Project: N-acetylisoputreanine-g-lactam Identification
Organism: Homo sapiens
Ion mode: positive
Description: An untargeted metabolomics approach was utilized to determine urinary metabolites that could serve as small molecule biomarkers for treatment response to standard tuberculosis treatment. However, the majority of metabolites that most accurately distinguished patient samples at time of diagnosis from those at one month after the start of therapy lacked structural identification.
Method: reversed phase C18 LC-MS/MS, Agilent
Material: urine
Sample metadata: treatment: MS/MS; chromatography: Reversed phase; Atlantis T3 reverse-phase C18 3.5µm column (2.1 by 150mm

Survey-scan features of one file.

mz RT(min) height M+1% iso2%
213.151 32.56 8.0e3 - -
159.064 32.56 3.5e3 - -
177.057 32.57 7.7e3 - -
290.273 32.57 6.6e3 15 -
100.395 32.57 4.4e3 - -
100.418 32.60 3.9e3 - -
149.025 32.61 3.5e3 - -
128.103 32.63 5.9e3 - -
176.994 32.67 4.1e3 - -
152.105 32.68 4.4e3 - -
183.060 32.70 4.9e3 - -
159.066 32.71 3.5e3 - -
117.071 32.74 3.3e3 - -
116.108 32.78 4.1e3 - -
100.260 32.82 1.6e4 - -
115.080 32.85 5.3e3 - -
100.447 32.85 3.6e3 - -
183.058 32.86 4.4e3 - -
222.998 32.89 3.1e3 - -
152.103 32.92 3.3e3 - -
100.396 33.00 4.4e3 - -
158.156 33.07 1.3e4 11 -
183.060 33.10 4.4e3 - -
152.104 33.17 3.8e3 - -
201.159 33.19 3.8e3 - -
100.394 33.27 4.3e3 - -
61.227 33.33 3.1e3 - -
183.061 33.38 4.5e3 - -
228.198 33.43 3.8e3 - -
152.104 33.50 3.4e3 - -
100.351 33.51 5.3e3 - -
100.395 33.53 4.6e3 - -
201.157 33.58 3.6e3 21 -
117.071 33.69 4.0e3 - -
433.043 33.70 3.8e3 - -
258.962 33.74 5.0e3 - -
100.417 33.78 4.1e3 - -
152.105 33.80 3.5e3 - -
183.064 33.81 4.3e3 - -
225.150 33.88 4.1e3 - -
152.102 33.92 3.4e3 - -
136.054 33.92 3.3e3 - -
219.163 33.95 9.5e3 19 -
115.085 33.95 5.4e3 - -
117.074 34.00 3.7e3 - -
110.033 34.05 4.6e3 - -
144.104 34.06 4.0e3 - -
100.397 34.10 4.8e3 - -
61.154 34.11 8.9e3 - -
100.443 34.16 3.7e3 - -
262.256 34.17 3.6e3 - -
115.080 34.26 5.5e3 - -
249.205 34.27 4.6e3 - -
128.102 34.32 6.0e3 - -
239.150 34.32 3.2e3 - -
100.418 34.36 4.4e3 - -
410.297 34.38 5.4e3 26 -
311.190 34.40 5.2e3 - -
61.226 34.42 3.1e3 - -
100.352 34.43 6.2e3 - -
117.072 34.46 4.0e3 - -
209.154 34.48 3.1e3 - -
152.105 34.50 3.7e3 - -
128.100 34.51 5.4e3 - -
170.100 34.51 3.4e3 - -
183.061 34.57 5.3e3 - -
317.177 34.62 3.1e3 - -
295.196 34.63 7.1e3 21 -
239.154 34.64 3.5e3 - -
195.125 34.67 3.8e3 - -
128.102 34.75 5.5e3 - -
136.055 34.78 3.1e3 - -
152.104 34.80 3.5e3 - -
195.115 34.81 6.4e3 - -
337.108 34.82 7.0e3 - -
414.235 34.82 4.3e3 - -
180.070 34.83 6.0e3 - -
61.229 34.86 3.1e3 - -
129.103 34.86 3.1e3 - -
139.051 34.89 4.1e3 - -
117.075 34.90 3.3e3 - -
